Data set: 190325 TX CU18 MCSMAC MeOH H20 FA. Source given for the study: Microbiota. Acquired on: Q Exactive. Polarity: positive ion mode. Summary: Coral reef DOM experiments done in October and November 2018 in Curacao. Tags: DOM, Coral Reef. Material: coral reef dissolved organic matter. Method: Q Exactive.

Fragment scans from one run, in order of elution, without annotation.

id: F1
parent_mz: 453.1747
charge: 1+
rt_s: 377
m_z: [269.1169, 283.1323, 297.1120, 311.1274, 315.1228, 329.1380, 343.1180, 357.1332, 361.1273, 375.1446, 385.1244, 389.1643, 393.1569, 403.1375, 417.2029, 421.1544, 435.1651, 453.1777]
abundance: [158, 134, 184, 165, 180, 192, 165, 216, 152, 260, 146, 151, 142, 222, 141, 291, 227, 999]

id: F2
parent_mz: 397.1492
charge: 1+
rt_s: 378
m_z: [213.0916, 215.1066, 227.1071, 231.1013, 245.1170, 259.0963, 273.1118, 287.0911, 301.1068, 301.1430, 319.1175, 333.1336, 337.1290, 347.1123, 365.1244, 379.1379, 379.1770, 397.1469]
abundance: [240, 229, 231, 270, 250, 299, 309, 232, 305, 277, 394, 225, 243, 271, 250, 299, 237, 999]

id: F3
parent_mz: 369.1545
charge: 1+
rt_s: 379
m_z: [83.0497, 189.0910, 203.1065, 217.0858, 217.1216, 231.1013, 245.1169, 259.0963, 273.1116, 277.1069, 291.1225, 305.1382, 309.1341, 319.1174, 333.1327, 337.1302, 351.1440, 369.1524]
abundance: [338, 376, 418, 402, 365, 579, 572, 416, 596, 382, 703, 510, 350, 495, 352, 426, 663, 999]

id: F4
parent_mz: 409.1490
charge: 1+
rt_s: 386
m_z: [243.1016, 257.1171, 271.0967, 271.1327, 285.1122, 299.1279, 303.1235, 313.1433, 331.1176, 331.1544, 359.1512, 363.1438, 373.1651, 377.1246, 377.1659, 391.1382, 391.1770, 409.1476]
abundance: [125, 137, 139, 139, 151, 144, 134, 166, 189, 152, 137, 130, 145, 167, 130, 163, 189, 999]

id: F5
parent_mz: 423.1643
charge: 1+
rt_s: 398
m_z: [239.1076, 257.1169, 271.1323, 285.1117, 299.1273, 313.1070, 313.1431, 317.1387, 327.1223, 345.1332, 359.1487, 363.1446, 373.1283, 377.1595, 387.1427, 391.1387, 405.1487, 423.1625]
abundance: [130, 140, 122, 172, 187, 123, 124, 148, 182, 227, 129, 146, 159, 131, 128, 206, 227, 999]

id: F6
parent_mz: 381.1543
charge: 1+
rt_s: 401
m_z: [215.1066, 229.1219, 243.1011, 257.1167, 261.1118, 271.0961, 275.1273, 285.1118, 289.1069, 303.1221, 317.1383, 321.1336, 331.1171, 335.1484, 349.1290, 363.1431, 363.1810, 381.1523]
abundance: [238, 217, 241, 271, 192, 181, 236, 241, 172, 351, 220, 198, 220, 207, 268, 326, 183, 999]

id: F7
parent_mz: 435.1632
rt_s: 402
m_z: [269.1173, 297.1123, 297.1484, 311.1277, 325.1433, 329.1387, 339.1226, 339.1592, 357.1335, 357.1709, 371.1487, 375.1457, 389.1564, 403.1378, 403.1852, 417.1541, 417.1945, 435.1630]
abundance: [74, 76, 71, 95, 68, 74, 70, 75, 116, 73, 68, 91, 72, 147, 72, 130, 115, 999]

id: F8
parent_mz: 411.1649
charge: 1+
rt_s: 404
m_z: [213.0914, 227.1069, 231.1014, 245.1166, 255.1014, 273.1120, 287.1276, 301.1071, 315.1226, 319.1183, 333.1334, 347.1491, 351.1442, 352.1391, 361.1284, 379.1380, 393.1506, 411.1633]
abundance: [191, 237, 187, 218, 207, 296, 288, 263, 323, 213, 348, 196, 211, 236, 287, 274, 291, 999]

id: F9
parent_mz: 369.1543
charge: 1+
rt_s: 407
m_z: [83.0497, 189.0909, 203.1066, 217.0860, 217.1220, 231.1017, 245.1171, 259.0963, 263.1277, 273.1118, 277.1072, 291.1224, 305.1383, 309.1338, 319.1174, 337.1295, 351.1437, 369.1527]
abundance: [399, 410, 483, 424, 418, 717, 584, 550, 395, 606, 533, 786, 471, 418, 607, 495, 662, 999]

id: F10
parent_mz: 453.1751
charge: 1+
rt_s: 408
m_z: [227.1074, 255.1015, 269.1170, 283.1322, 287.1276, 297.1122, 311.1273, 315.1228, 329.1384, 343.1172, 357.1330, 361.1295, 375.1421, 389.1607, 403.1323, 421.1492, 435.1592, 453.1736]
abundance: [120, 116, 141, 136, 124, 147, 131, 164, 181, 164, 174, 115, 204, 139, 143, 229, 195, 999]

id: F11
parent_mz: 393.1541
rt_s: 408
m_z: [227.1064, 241.1205, 255.1016, 269.1176, 273.1124, 287.1284, 301.1104, 315.1230, 315.1590, 329.1432, 333.1337, 343.1594, 347.1487, 361.1321, 361.1734, 375.1433, 375.1819, 393.1527]
abundance: [147, 127, 150, 147, 132, 171, 126, 208, 130, 164, 153, 152, 132, 213, 151, 198, 160, 999]

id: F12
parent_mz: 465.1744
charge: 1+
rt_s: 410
m_z: [89.0603, 95.0496, 109.0651, 253.1237, 281.1168, 313.1436, 327.1227, 341.1382, 355.1548, 359.1490, 369.1328, 387.1414, 405.1527, 415.1310, 433.1464, 447.1550, 447.2088, 465.1737]
abundance: [67, 64, 64, 63, 77, 69, 75, 81, 64, 68, 89, 106, 68, 71, 130, 119, 71, 999]

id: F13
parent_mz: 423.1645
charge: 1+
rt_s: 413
m_z: [243.1014, 257.1171, 271.1328, 285.1121, 299.1279, 313.1072, 317.1389, 327.1225, 327.1591, 331.1183, 345.1330, 359.1493, 363.1446, 373.1281, 391.1364, 405.1542, 405.1936, 423.1633]
abundance: [102, 120, 116, 154, 140, 118, 110, 136, 117, 111, 196, 125, 109, 108, 176, 159, 113, 999]

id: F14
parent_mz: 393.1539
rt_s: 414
m_z: [227.1068, 241.1222, 255.1018, 269.1173, 273.1123, 287.1281, 297.1487, 301.1439, 315.1231, 315.1596, 329.1409, 333.1343, 347.1492, 361.1308, 361.1712, 375.1440, 375.1819, 393.1529]
abundance: [143, 130, 132, 155, 136, 161, 142, 145, 195, 164, 135, 155, 139, 162, 131, 184, 176, 999]

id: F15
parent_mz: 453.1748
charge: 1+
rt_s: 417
m_z: [99.0445, 255.1012, 269.1168, 283.1328, 287.1275, 297.1119, 308.1466, 311.1273, 315.1227, 329.1384, 343.1175, 357.1330, 361.1254, 375.1443, 403.1336, 421.1482, 435.1571, 453.1734]
abundance: [279, 111, 145, 124, 118, 143, 213, 123, 163, 157, 141, 158, 116, 201, 152, 206, 164, 999]

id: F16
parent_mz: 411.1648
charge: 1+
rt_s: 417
m_z: [213.0914, 227.1069, 231.1015, 245.1167, 255.1013, 273.1118, 287.1275, 291.1231, 301.1070, 305.1381, 315.1225, 319.1180, 333.1331, 351.1445, 361.1284, 379.1371, 393.1540, 411.1629]
abundance: [210, 258, 231, 242, 212, 317, 328, 205, 277, 200, 310, 205, 366, 206, 287, 310, 272, 999]

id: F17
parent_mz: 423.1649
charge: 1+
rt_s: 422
m_z: [81.0341, 141.0547, 257.1162, 271.1317, 285.1111, 299.1269, 313.1058, 317.1373, 327.1214, 327.1580, 331.1171, 345.1322, 363.1427, 373.1266, 391.1377, 405.1528, 405.1920, 423.1612]
abundance: [115, 116, 121, 110, 150, 128, 110, 123, 121, 125, 113, 193, 133, 111, 180, 177, 118, 999]

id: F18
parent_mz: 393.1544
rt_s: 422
m_z: [227.1068, 241.1221, 255.1025, 255.1387, 269.1183, 287.1291, 297.1495, 301.1451, 315.1239, 315.1604, 329.1400, 333.1356, 347.1504, 361.1312, 361.1698, 375.1444, 375.1830, 393.1506]
abundance: [112, 112, 103, 116, 135, 136, 112, 115, 183, 142, 103, 120, 103, 140, 102, 156, 168, 999]

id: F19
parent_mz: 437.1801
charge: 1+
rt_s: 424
m_z: [239.1075, 253.1230, 271.1328, 281.1172, 299.1281, 313.1435, 317.1388, 327.1227, 327.1595, 341.1382, 345.1342, 359.1495, 377.1611, 387.1421, 391.1751, 401.1558, 405.1590, 419.1681]
abundance: [505, 543, 483, 588, 713, 700, 523, 657, 525, 753, 571, 950, 564, 630, 553, 508, 904, 999]

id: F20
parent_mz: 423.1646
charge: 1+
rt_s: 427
m_z: [257.1162, 271.1317, 285.1112, 299.1267, 313.1058, 313.1424, 317.1375, 327.1214, 327.1582, 331.1169, 345.1321, 345.1693, 363.1431, 373.1267, 391.1393, 405.1525, 405.1912, 423.1614]
abundance: [119, 120, 160, 154, 114, 121, 127, 119, 124, 114, 173, 116, 136, 130, 148, 148, 116, 999]

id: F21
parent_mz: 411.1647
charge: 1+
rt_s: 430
m_z: [213.0915, 227.1070, 231.1012, 245.1167, 255.1009, 273.1114, 287.1273, 301.1067, 301.1429, 315.1220, 315.1584, 319.1174, 333.1329, 351.1434, 361.1276, 379.1350, 393.1525, 411.1623]
abundance: [184, 199, 195, 201, 176, 278, 249, 248, 175, 233, 204, 207, 302, 196, 227, 254, 220, 999]

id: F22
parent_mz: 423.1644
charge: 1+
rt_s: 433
m_z: [257.1160, 271.1312, 285.1107, 299.1262, 313.1053, 317.1369, 327.1209, 327.1576, 331.1161, 345.1317, 345.1688, 363.1426, 373.1258, 373.1644, 391.1373, 405.1514, 405.1911, 423.1604]
abundance: [108, 108, 140, 144, 106, 104, 110, 123, 110, 170, 109, 116, 101, 99, 162, 154, 125, 999]

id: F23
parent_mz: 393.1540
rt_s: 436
m_z: [227.1066, 241.1222, 255.1014, 255.1376, 269.1170, 287.1275, 297.1483, 301.1432, 315.1228, 315.1588, 329.1748, 333.1343, 343.1541, 357.1697, 361.1301, 375.1429, 375.1804, 393.1518]
abundance: [143, 123, 128, 122, 123, 140, 125, 136, 179, 163, 107, 125, 127, 111, 164, 150, 191, 999]

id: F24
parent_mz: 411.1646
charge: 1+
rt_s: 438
m_z: [227.1069, 231.1011, 245.1167, 255.1004, 259.0953, 273.1110, 287.1265, 301.1057, 301.1419, 315.1211, 315.1579, 319.1160, 333.1317, 351.1428, 361.1266, 379.1354, 393.1523, 411.1614]
abundance: [218, 193, 187, 197, 185, 262, 236, 227, 189, 213, 194, 215, 285, 208, 207, 257, 236, 999]

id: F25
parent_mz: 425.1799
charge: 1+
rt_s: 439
m_z: [227.1069, 241.1222, 245.1167, 255.1014, 259.1325, 269.1169, 273.1118, 287.1275, 301.1433, 315.1225, 329.1379, 333.1339, 347.1486, 357.1325, 365.1608, 375.1438, 393.1559, 407.1686]
abundance: [580, 622, 500, 572, 487, 707, 595, 843, 641, 716, 827, 585, 999, 490, 509, 761, 739, 711]

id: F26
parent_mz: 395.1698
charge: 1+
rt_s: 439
m_z: [211.1119, 215.1066, 229.1220, 243.1013, 257.1169, 271.1324, 285.1118, 289.1429, 299.1274, 303.1227, 317.1382, 331.1539, 335.1489, 345.1330, 349.1647, 363.1446, 377.1590, 395.1685]
abundance: [180, 236, 244, 222, 295, 280, 242, 205, 307, 244, 417, 223, 223, 302, 183, 304, 383, 999]

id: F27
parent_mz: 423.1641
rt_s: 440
m_z: [257.1158, 271.1313, 285.1108, 285.1468, 299.1263, 313.1420, 317.1367, 327.1212, 327.1577, 345.1314, 345.1688, 363.1423, 373.1255, 373.1640, 391.1370, 405.1512, 405.1902, 423.1604]
abundance: [129, 122, 146, 112, 125, 110, 107, 120, 130, 162, 125, 113, 112, 110, 173, 150, 122, 999]

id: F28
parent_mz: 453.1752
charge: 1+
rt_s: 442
m_z: [227.1073, 241.1220, 255.1011, 269.1165, 287.1270, 297.1117, 301.1429, 315.1224, 329.1380, 343.1166, 343.1542, 357.1324, 361.1281, 375.1436, 403.1315, 421.1441, 435.1548, 453.1728]
abundance: [113, 90, 114, 106, 95, 110, 90, 110, 103, 126, 93, 109, 90, 131, 109, 147, 113, 999]

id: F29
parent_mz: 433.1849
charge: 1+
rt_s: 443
m_z: [107.0858, 109.0649, 253.1239, 267.1376, 295.1326, 309.1482, 313.1435, 327.1590, 337.1422, 341.1380, 355.1531, 369.1722, 373.1658, 383.1485, 387.1816, 397.1597, 401.1632, 415.1717]
abundance: [416, 469, 410, 465, 668, 532, 468, 501, 500, 538, 800, 509, 650, 484, 492, 450, 653, 999]

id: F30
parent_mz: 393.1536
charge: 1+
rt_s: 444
m_z: [213.0913, 241.1216, 255.1016, 255.1378, 269.1183, 273.1121, 287.1278, 297.1484, 301.1512, 315.1229, 315.1592, 333.1340, 343.1544, 361.1287, 361.1678, 375.1428, 375.1808, 393.1518]
abundance: [103, 114, 117, 141, 124, 107, 120, 133, 252, 165, 183, 122, 121, 142, 139, 126, 179, 999]

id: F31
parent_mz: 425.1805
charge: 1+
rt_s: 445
m_z: [227.1070, 241.1221, 245.1167, 255.1011, 269.1165, 273.1117, 287.1273, 301.1430, 315.1222, 329.1377, 333.1336, 347.1488, 357.1325, 365.1598, 375.1422, 393.1554, 407.1670, 425.1850]
abundance: [235, 269, 284, 263, 285, 277, 352, 344, 381, 402, 303, 455, 231, 226, 411, 351, 260, 999]

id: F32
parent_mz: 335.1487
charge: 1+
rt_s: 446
m_z: [157.1009, 171.1167, 173.0961, 187.1115, 201.0907, 215.1062, 229.1218, 243.1015, 243.1378, 257.1168, 257.1531, 271.1326, 275.1279, 289.1432, 303.1247, 317.1381, 317.1744, 335.1476]
abundance: [144, 142, 182, 185, 154, 285, 264, 187, 213, 289, 166, 181, 302, 260, 228, 276, 281, 999]

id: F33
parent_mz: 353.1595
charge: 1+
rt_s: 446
m_z: [173.0960, 187.1117, 201.0910, 215.1066, 229.1221, 233.1167, 243.1015, 247.1328, 257.1170, 261.1121, 275.1277, 289.1436, 293.1382, 303.1227, 307.1539, 321.1336, 335.1484, 353.1580]
abundance: [231, 252, 231, 335, 231, 246, 231, 203, 229, 242, 375, 178, 263, 244, 215, 227, 272, 999]

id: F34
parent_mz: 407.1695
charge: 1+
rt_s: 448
m_z: [227.1064, 241.1224, 255.1376, 269.1169, 283.1324, 287.1276, 297.1118, 301.1430, 311.1270, 315.1248, 329.1378, 343.1536, 347.1491, 357.1326, 361.1640, 375.1454, 389.1583, 407.1682]
abundance: [113, 149, 114, 158, 145, 128, 111, 152, 121, 127, 201, 124, 161, 140, 128, 185, 210, 999]

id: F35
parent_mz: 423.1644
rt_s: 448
m_z: [257.1174, 267.1378, 271.1328, 285.1124, 296.1767, 299.1276, 313.1433, 317.1389, 327.1225, 327.1591, 345.1330, 345.1705, 363.1440, 391.1389, 391.1804, 405.1531, 405.1919, 423.1582]
abundance: [108, 99, 105, 120, 105, 120, 123, 103, 106, 132, 152, 112, 107, 150, 98, 110, 125, 999]

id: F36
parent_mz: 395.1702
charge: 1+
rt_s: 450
m_z: [215.1068, 229.1220, 243.1016, 257.1171, 271.1328, 275.1278, 285.1122, 289.1434, 299.1278, 303.1228, 317.1385, 331.1539, 335.1494, 345.1332, 349.1650, 363.1451, 377.1591, 395.1685]
abundance: [198, 248, 189, 273, 251, 187, 218, 200, 260, 226, 360, 179, 198, 257, 168, 252, 291, 999]

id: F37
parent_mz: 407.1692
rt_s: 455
m_z: [227.1066, 241.1220, 255.1377, 269.1170, 283.1324, 287.1276, 301.1433, 311.1274, 315.1229, 329.1379, 329.1747, 347.1488, 357.1331, 361.1643, 375.1428, 389.1588, 389.1980, 407.1683]
abundance: [124, 137, 117, 138, 158, 134, 149, 125, 119, 237, 120, 142, 127, 122, 166, 180, 119, 999]

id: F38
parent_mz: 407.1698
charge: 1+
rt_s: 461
m_z: [227.1067, 241.1224, 255.1376, 269.1172, 283.1328, 287.1278, 301.1436, 311.1277, 315.1230, 315.1591, 329.1383, 329.1751, 347.1490, 357.1333, 375.1452, 389.1590, 389.1972, 407.1685]
abundance: [115, 139, 110, 117, 150, 120, 113, 112, 133, 108, 199, 113, 131, 125, 183, 155, 114, 999]

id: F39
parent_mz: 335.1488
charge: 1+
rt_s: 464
m_z: [157.1011, 173.0961, 187.1117, 201.0908, 201.1273, 215.1068, 229.1222, 243.1014, 243.1378, 257.1169, 257.1530, 275.1277, 289.1431, 289.1789, 303.1234, 317.1379, 317.1743, 335.1477]
abundance: [176, 208, 197, 185, 178, 318, 277, 223, 214, 318, 204, 320, 238, 175, 214, 293, 295, 999]

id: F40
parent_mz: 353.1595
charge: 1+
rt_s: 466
m_z: [145.1011, 173.0961, 187.1117, 201.0909, 215.1066, 229.1220, 233.1167, 243.1014, 247.1328, 257.1170, 261.1122, 275.1276, 289.1431, 293.1383, 303.1223, 321.1334, 335.1487, 353.1578]
abundance: [342, 443, 404, 460, 614, 453, 543, 480, 405, 428, 480, 739, 347, 480, 481, 484, 505, 999]

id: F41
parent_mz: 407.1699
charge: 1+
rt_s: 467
m_z: [86.0970, 227.1069, 269.1169, 283.1326, 287.1275, 301.1431, 311.1270, 315.1226, 315.1587, 329.1377, 329.1748, 343.1540, 347.1486, 357.1325, 375.1438, 389.1583, 389.1962, 407.1678]
abundance: [126, 107, 155, 130, 124, 141, 112, 126, 107, 210, 112, 111, 152, 112, 187, 149, 127, 999]

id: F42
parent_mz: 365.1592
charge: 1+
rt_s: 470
m_z: [171.1167, 199.1118, 227.1068, 241.1225, 245.1170, 259.1326, 269.1170, 273.1122, 287.1277, 287.1635, 305.1387, 315.1226, 319.1535, 329.1745, 333.1328, 347.1483, 347.1855, 365.1581]
abundance: [195, 214, 279, 234, 266, 266, 193, 243, 403, 231, 295, 205, 232, 213, 247, 291, 305, 999]

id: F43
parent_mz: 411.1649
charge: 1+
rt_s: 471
m_z: [99.0445, 210.1852, 231.1017, 245.1168, 255.1360, 273.1102, 273.1462, 287.1258, 301.1046, 301.1413, 315.1572, 319.1157, 333.1310, 333.1680, 361.1632, 379.1356, 393.1888, 411.1598]
abundance: [223, 304, 213, 236, 211, 290, 214, 254, 222, 254, 266, 205, 274, 231, 249, 262, 228, 999]

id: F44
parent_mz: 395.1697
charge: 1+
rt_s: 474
m_z: [215.1067, 229.1223, 243.1014, 257.1168, 271.1324, 275.1275, 285.1117, 289.1433, 299.1273, 303.1222, 317.1381, 317.1743, 335.1488, 345.1329, 345.1701, 363.1433, 377.1585, 395.1681]
abundance: [217, 234, 188, 279, 226, 201, 234, 200, 230, 230, 334, 177, 195, 265, 183, 283, 245, 999]

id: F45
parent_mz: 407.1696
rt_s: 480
m_z: [86.0969, 143.1178, 227.1068, 241.1222, 255.1378, 269.1170, 283.1328, 287.1277, 301.1433, 315.1231, 329.1381, 329.1748, 347.1490, 357.1703, 375.1439, 389.1581, 389.1974, 407.1680]
abundance: [145, 158, 115, 129, 120, 145, 130, 121, 141, 133, 183, 130, 139, 116, 186, 128, 127, 999]

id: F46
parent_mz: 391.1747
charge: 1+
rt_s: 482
m_z: [211.1124, 211.1481, 225.1274, 253.1221, 267.1378, 271.1326, 285.1483, 295.1324, 299.1276, 313.1431, 327.1588, 331.1539, 341.1380, 345.1694, 359.1488, 373.1639, 373.2018, 391.1731]
abundance: [64, 65, 72, 83, 75, 94, 81, 64, 90, 138, 70, 118, 86, 95, 139, 150, 66, 999]

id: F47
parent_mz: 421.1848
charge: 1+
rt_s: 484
m_z: [107.0858, 109.0651, 241.1223, 255.1376, 269.1169, 283.1326, 297.1477, 301.1432, 311.1274, 315.1587, 325.1431, 329.1392, 343.1539, 361.1657, 371.1488, 389.1645, 403.1740, 421.1839]
abundance: [71, 70, 86, 88, 85, 107, 85, 87, 88, 89, 73, 100, 144, 93, 84, 155, 150, 999]

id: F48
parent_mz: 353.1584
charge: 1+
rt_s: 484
m_z: [173.0961, 187.1118, 201.0910, 205.1223, 215.1067, 229.1223, 233.1167, 243.1014, 247.1327, 257.1168, 261.1121, 275.1275, 293.1382, 303.1222, 321.1320, 335.1484, 335.1852, 353.1569]
abundance: [80, 79, 77, 65, 112, 68, 103, 84, 72, 65, 91, 113, 88, 81, 108, 75, 120, 999]

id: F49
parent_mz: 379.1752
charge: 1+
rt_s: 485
m_z: [199.1118, 213.1273, 227.1068, 241.1224, 255.1376, 259.1326, 269.1168, 273.1481, 283.1323, 287.1276, 301.1430, 315.1588, 319.1541, 329.1379, 333.1694, 347.1493, 361.1638, 379.1736]
abundance: [173, 183, 217, 255, 240, 270, 194, 214, 240, 241, 379, 176, 268, 257, 198, 284, 323, 999]

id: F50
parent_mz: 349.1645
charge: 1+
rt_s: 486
m_z: [123.0805, 157.1011, 183.1164, 211.1120, 215.1065, 229.1222, 243.1376, 257.1170, 257.1530, 271.1323, 285.1479, 289.1430, 299.1272, 303.1586, 317.1385, 331.1534, 331.1898, 349.1629]
abundance: [151, 144, 147, 150, 160, 243, 232, 181, 155, 271, 159, 236, 153, 211, 223, 274, 219, 999]

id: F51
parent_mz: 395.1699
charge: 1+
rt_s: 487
m_z: [215.1068, 229.1224, 243.1016, 257.1170, 271.1325, 275.1277, 285.1121, 285.1480, 289.1435, 299.1275, 303.1226, 303.1589, 317.1383, 335.1490, 345.1327, 363.1436, 377.1587, 395.1678]
abundance: [174, 201, 178, 233, 173, 163, 205, 161, 184, 175, 211, 161, 291, 191, 180, 251, 193, 999]

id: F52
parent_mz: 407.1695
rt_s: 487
m_z: [139.0754, 151.0753, 191.1066, 209.1171, 227.1068, 241.1226, 269.1171, 283.1324, 287.1277, 301.1435, 315.1591, 329.1381, 329.1749, 347.1487, 375.1432, 389.1581, 389.1966, 407.1680]
abundance: [213, 123, 131, 179, 107, 114, 132, 112, 111, 114, 109, 173, 134, 124, 167, 123, 118, 999]

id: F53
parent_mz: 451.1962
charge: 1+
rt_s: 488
m_z: [107.0860, 109.0652, 253.1234, 281.1175, 285.1486, 295.1330, 299.1284, 313.1436, 323.1273, 341.1385, 355.1538, 359.1497, 373.1653, 391.1776, 401.1555, 419.1727, 433.1816, 451.1942]
abundance: [91, 88, 86, 97, 82, 85, 104, 141, 83, 141, 114, 102, 141, 90, 124, 151, 128, 999]

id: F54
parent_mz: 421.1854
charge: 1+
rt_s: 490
m_z: [119.0856, 227.1068, 241.1225, 255.1378, 269.1170, 283.1326, 297.1483, 301.1434, 311.1276, 315.1591, 325.1434, 329.1381, 343.1537, 361.1643, 371.1486, 389.1600, 403.1740, 421.1838]
abundance: [79, 85, 102, 104, 92, 114, 113, 93, 94, 87, 114, 100, 174, 108, 109, 147, 153, 999]

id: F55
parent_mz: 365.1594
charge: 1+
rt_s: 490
m_z: [199.1117, 217.1221, 227.1068, 231.1016, 241.1224, 245.1170, 259.1324, 273.1119, 273.1479, 287.1275, 287.1635, 305.1383, 315.1222, 315.1587, 333.1330, 347.1481, 347.1852, 365.1574]
abundance: [149, 133, 176, 138, 134, 209, 171, 169, 131, 232, 163, 224, 137, 152, 202, 164, 240, 999]

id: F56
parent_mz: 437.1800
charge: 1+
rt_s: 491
m_z: [99.0445, 100.1125, 239.1075, 271.1321, 285.1114, 299.1270, 313.1427, 327.1217, 327.1583, 341.1371, 341.1743, 345.1329, 359.1479, 377.1586, 387.1425, 405.1497, 419.1602, 437.1777]
abundance: [107, 102, 80, 73, 79, 90, 82, 83, 87, 80, 75, 88, 125, 78, 76, 130, 86, 999]

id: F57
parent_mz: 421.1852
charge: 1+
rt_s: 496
m_z: [119.0856, 241.1223, 255.1375, 269.1167, 283.1325, 297.1481, 301.1430, 311.1272, 315.1584, 325.1429, 329.1380, 343.1538, 361.1641, 371.1482, 389.1598, 403.1737, 403.2133, 421.1837]
abundance: [87, 116, 104, 113, 160, 120, 107, 111, 126, 111, 124, 194, 122, 108, 166, 150, 85, 999]

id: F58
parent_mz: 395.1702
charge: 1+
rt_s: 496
m_z: [107.0859, 215.1067, 229.1222, 243.1015, 257.1171, 271.1328, 275.1275, 285.1120, 289.1436, 299.1275, 303.1229, 317.1382, 335.1489, 345.1327, 345.1699, 363.1429, 377.1584, 395.1683]
abundance: [210, 212, 209, 186, 276, 189, 187, 209, 187, 223, 195, 292, 201, 190, 190, 266, 210, 999]

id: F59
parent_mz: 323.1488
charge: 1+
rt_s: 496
m_z: [109.0650, 125.0598, 169.0860, 175.1117, 185.0959, 189.0909, 203.1064, 217.1223, 231.1014, 245.1169, 245.1532, 263.1273, 265.1432, 273.1116, 291.1223, 305.1378, 305.1741, 323.1475]
abundance: [313, 220, 478, 181, 181, 211, 330, 278, 375, 337, 182, 320, 201, 192, 419, 210, 228, 999]

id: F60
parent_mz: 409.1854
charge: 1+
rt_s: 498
m_z: [215.1066, 229.1222, 243.1376, 253.1228, 257.1167, 271.1321, 285.1476, 299.1272, 313.1422, 314.1305, 317.1381, 331.1533, 345.1690, 349.1641, 359.1478, 377.1588, 391.1726, 409.1842]
abundance: [195, 201, 214, 200, 237, 299, 234, 282, 252, 180, 274, 406, 171, 223, 287, 317, 300, 999]
